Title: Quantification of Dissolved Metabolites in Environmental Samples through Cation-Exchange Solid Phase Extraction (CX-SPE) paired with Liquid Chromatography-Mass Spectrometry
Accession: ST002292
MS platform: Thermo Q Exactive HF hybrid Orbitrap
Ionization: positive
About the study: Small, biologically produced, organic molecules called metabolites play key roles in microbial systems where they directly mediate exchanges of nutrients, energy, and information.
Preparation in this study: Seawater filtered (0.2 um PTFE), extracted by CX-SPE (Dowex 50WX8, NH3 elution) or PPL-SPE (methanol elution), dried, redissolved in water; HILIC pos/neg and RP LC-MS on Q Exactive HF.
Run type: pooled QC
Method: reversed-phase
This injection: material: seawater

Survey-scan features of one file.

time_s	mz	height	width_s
386	151.035	7.2e5	407
386	171.035	5.4e5	226
387	184.170	1.6e8	4
387	367.332	4.0e6	3
387	229.228	1.4e6	4
387	185.167	6.0e5	3
387	173.102	4.9e5	3
387	111.021	4.7e5	2
387	154.990	4.6e6	255
388	110.020	5.9e6	235
388	97.992	5.4e6	266
388	111.039	3.4e6	156
389	111.021	4.6e5	1
390	111.021	4.9e5	5
395	110.522	5.6e5	220
397	95.050	7.5e5	8
400	111.021	4.8e5	4
402	209.201	6.8e5	68
407	111.021	4.9e5	6
407	145.035	1.2e6	191
408	111.021	4.9e5	2
412	111.021	4.8e5	4
417	199.181	1.2e7	4
417	194.154	1.3e6	5
422	111.021	4.7e5	3
423	261.110	5.0e5	3
423	239.128	4.8e5	3
426	95.050	6.1e5	5
427	111.021	5.0e5	11
428	95.050	5.6e5	2
432	196.170	9.0e6	4
432	215.053	7.3e5	3
433	95.050	5.9e5	31
434	158.154	9.4e5	4
437	111.021	4.5e5	2
438	187.075	5.5e5	3
439	111.021	4.7e5	3
442	111.021	4.7e5	1
443	111.021	4.9e5	2
446	194.154	5.2e5	3
449	199.030	7.9e5	214
450	102.536	2.2e6	183
450	123.041	1.1e6	236
451	196.170	5.4e7	4
451	241.227	7.3e5	4
451	391.332	4.9e5	3
452	164.067	7.2e5	127
452	102.034	2.5e7	185
452	167.013	1.1e7	235
452	139.018	9.3e6	157
452	180.044	1.4e6	81
453	336.196	5.0e5	3
454	123.049	1.2e6	104
454	94.046	7.9e5	155
455	168.016	6.1e5	220
457	123.041	9.8e5	3
457	104.031	6.7e5	175
458	111.021	4.9e5	5
458	246.243	4.8e5	21
459	123.041	9.6e5	5
459	198.185	8.5e6	3
460	122.547	9.9e6	108
460	111.021	4.7e5	5
461	196.550	4.7e5	1
462	189.060	1.4e6	6
462	176.554	1.1e6	6
462	208.575	6.5e6	6
463	167.548	1.6e6	6
463	294.603	1.1e6	3
463	274.090	2.8e7	4
463	339.069	5.0e6	5
463	447.144	3.1e6	2
463	275.088	2.5e6	4
463	368.104	2.5e6	2
463	253.576	2.4e6	4
463	231.116	2.2e6	3
463	511.125	2.1e6	4
463	659.228	2.1e6	2
463	266.101	2.0e6	4
463	352.129	1.6e6	3
463	236.072	1.3e6	4
463	454.132	1.2e6	2
463	340.602	1.0e6	3
463	262.582	1.0e6	4
463	427.172	8.9e5	2
463	276.086	6.8e5	4
463	544.698	6.3e5	2
463	449.154	5.7e5	3
463	315.095	5.5e5	4
463	439.155	5.3e5	2
463	277.098	5.2e5	4
463	259.148	4.6e5	7
464	214.089	3.3e8	3
464	118.065	6.0e7	3
464	446.146	2.3e7	2
464	158.027	1.7e7	3
464	360.118	1.6e7	3
464	552.687	1.4e7	2
464	141.000	1.0e7	3
464	339.604	9.1e6	3
464	95.050	7.1e6	3
464	282.076	4.8e6	4
464	196.048	4.7e6	6
464	438.157	2.2e6	2
464	361.115	2.1e6	3
464	380.095	1.9e6	5
464	215.087	1.0e6	3
464	542.123	7.9e5	4
464	552.151	4.8e5	3
464	355.613	4.7e5	2
464	487.151	4.6e5	3
464	215.090	2.4e6	3
464	199.054	6.6e5	3
464	361.121	8.7e5	4
464	197.067	8.4e5	4
464	370.067	7.4e5	6
465	190.058	6.5e5	6
465	188.062	2.8e7	6
465	278.027	4.1e6	6
465	319.054	3.0e6	6
465	293.999	9.8e5	5
465	196.550	7.7e5	2
465	180.073	2.0e6	6
469	111.021	4.9e5	4
470	276.015	1.3e6	11
470	111.021	4.6e5	4
473	123.041	9.9e5	11
474	255.159	9.7e5	3
475	97.992	5.0e6	318
477	244.191	1.1e6	5
478	226.180	1.2e6	5
478	206.154	6.6e5	3
480	223.097	5.0e5	7
481	149.023	1.6e6	18
481	177.055	6.7e5	15
487	111.021	4.9e5	14
488	118.087	1.1e6	537
490	182.136	6.6e5	77
494	225.196	7.7e6	21
495	123.041	1.0e6	83
498	111.021	4.5e5	3
504	239.110	1.1e6	3
507	228.196	2.1e6	9
513	276.015	2.0e6	8
515	111.021	5.0e5	6
517	111.021	4.7e5	2
519	111.021	4.8e5	6
521	233.154	6.9e5	3
523	237.091	3.6e6	3
523	255.102	2.5e6	3
523	208.568	5.5e5	3
526	333.264	5.1e5	3
526	235.076	7.0e5	3
527	111.021	4.6e5	8
528	269.154	1.1e6	6
529	274.274	8.8e5	8
533	111.021	4.6e5	7
540	102.034	2.6e7	401
541	237.128	9.2e5	3
541	265.122	5.3e5	3
541	228.105	1.0e6	3
544	274.274	9.0e6	4
544	111.021	5.2e5	7
546	230.248	7.5e5	4
547	140.021	4.5e5	357
547	382.057	1.5e6	4
547	110.020	6.0e6	393
547	393.286	6.4e5	3
555	111.021	4.5e5	1
555	290.269	1.0e6	4
560	123.041	9.0e5	3
562	272.258	4.7e5	4
563	123.041	9.3e5	233
564	241.173	8.2e5	9
565	283.133	5.7e5	3
575	460.270	2.4e6	3
575	432.238	2.0e6	3
575	415.212	1.8e6	3
575	173.030	7.7e5	291
577	111.021	4.9e5	8
584	149.060	5.3e5	3
584	337.105	4.6e5	3
585	111.021	4.9e5	8
586	352.306	7.9e5	3
587	317.211	1.3e6	3
588	396.332	9.3e5	3
596	111.021	4.7e5	3
596	102.536	2.4e6	398
596	104.031	7.3e5	384
597	371.093	5.1e5	9
598	164.067	7.8e5	377
598	317.211	8.8e5	6
601	315.196	4.1e6	3
601	111.021	4.9e5	8
601	238.615	6.7e5	3
607	139.018	1.1e7	379
610	302.305	1.1e6	3
611	111.021	4.6e5	5
612	111.021	4.9e5	2
615	277.180	4.8e5	3
617	111.021	4.6e5	8
618	116.053	1.2e6	5
619	297.058	1.9e6	5
629	111.021	4.9e5	4
629	235.169	6.5e5	3
631	302.154	5.4e5	3
634	424.364	4.6e5	3
634	432.260	9.0e5	4
634	277.216	5.7e5	4
635	405.054	1.1e6	9
636	111.021	5.2e5	15
639	365.136	5.0e5	7
640	163.075	7.8e5	7
646	302.154	1.4e6	3
647	295.227	5.7e5	6
648	405.054	7.7e5	5
656	335.126	8.6e5	3
657	313.144	3.6e6	3
657	149.023	2.0e6	4
657	358.202	1.5e6	3
657	91.055	7.4e5	3
662	252.139	8.8e5	3
669	111.021	4.9e5	11
670	306.291	9.1e5	8
677	111.021	4.6e5	5
680	390.285	6.6e5	5
680	111.021	5.4e5	5
682	306.291	1.5e6	4
684	111.021	4.7e5	2
693	123.049	1.7e6	426
699	208.039	3.6e6	416
699	198.011	7.1e5	452
699	180.044	2.3e6	385
701	196.017	5.6e5	373
701	110.522	5.5e5	373
702	270.279	4.9e5	3
703	111.021	4.7e5	2
708	94.046	9.0e5	400
708	111.021	5.9e5	8
713	111.021	5.6e5	3
714	420.332	1.5e6	3
714	425.288	9.4e5	3
717	111.021	6.0e5	5
718	111.021	4.9e5	2
720	111.021	5.9e5	1
721	111.021	5.7e5	3
724	111.021	5.2e5	2
725	122.547	1.5e7	434
725	406.217	4.7e5	5
726	111.021	5.4e5	4
729	111.021	5.2e5	3
736	406.217	1.9e6	3
736	382.311	1.8e6	3
739	284.295	2.1e6	3
751	111.021	6.4e5	10
752	310.311	2.6e6	7
757	111.021	6.2e5	3
763	228.196	7.7e5	4
763	338.342	7.4e5	16
765	111.021	6.6e5	10
776	312.326	1.1e6	5
777	338.342	2.1e6	4
782	111.021	7.1e5	17
785	250.188	1.2e6	3
785	229.675	4.7e5	3
785	338.342	4.4e7	3
785	675.677	1.0e6	2
785	92.037	6.7e5	377
786	391.285	7.7e5	3
791	364.358	1.3e6	4
808	366.374	8.9e5	3
810	340.358	5.2e5	3
815	366.373	7.5e5	3
832	531.409	8.6e5	3
847	111.021	7.7e5	96
855	131.534	5.4e5	251
862	391.285	1.1e6	1
862	447.348	7.3e5	1
865	537.536	1.4e6	4
871	512.505	4.9e5	12
876	532.440	7.0e6	3
876	537.395	3.2e6	3
876	515.414	3.1e6	3
876	560.471	1.3e6	3
876	614.518	5.5e5	3
885	512.505	9.3e5	5
887	565.567	1.2e6	4
892	663.454	1.5e6	3
892	708.512	5.5e5	3
892	680.481	1.4e6	3
917	647.459	4.5e5	3
921	540.536	8.0e5	7
934	100.113	4.4e6	454
1076	282.131	5.0e5	142
1077	144.982	6.8e5	274
1078	111.092	2.4e7	2
1078	151.098	3.7e6	2
1078	153.113	3.2e6	2
1078	165.114	2.0e6	2
1078	138.103	1.9e6	2
1078	150.103	1.9e6	2
1078	192.124	1.7e6	1
1078	128.082	1.4e6	2
1078	178.109	1.4e6	1
1078	190.109	9.5e5	1
1079	165.983	7.5e5	2
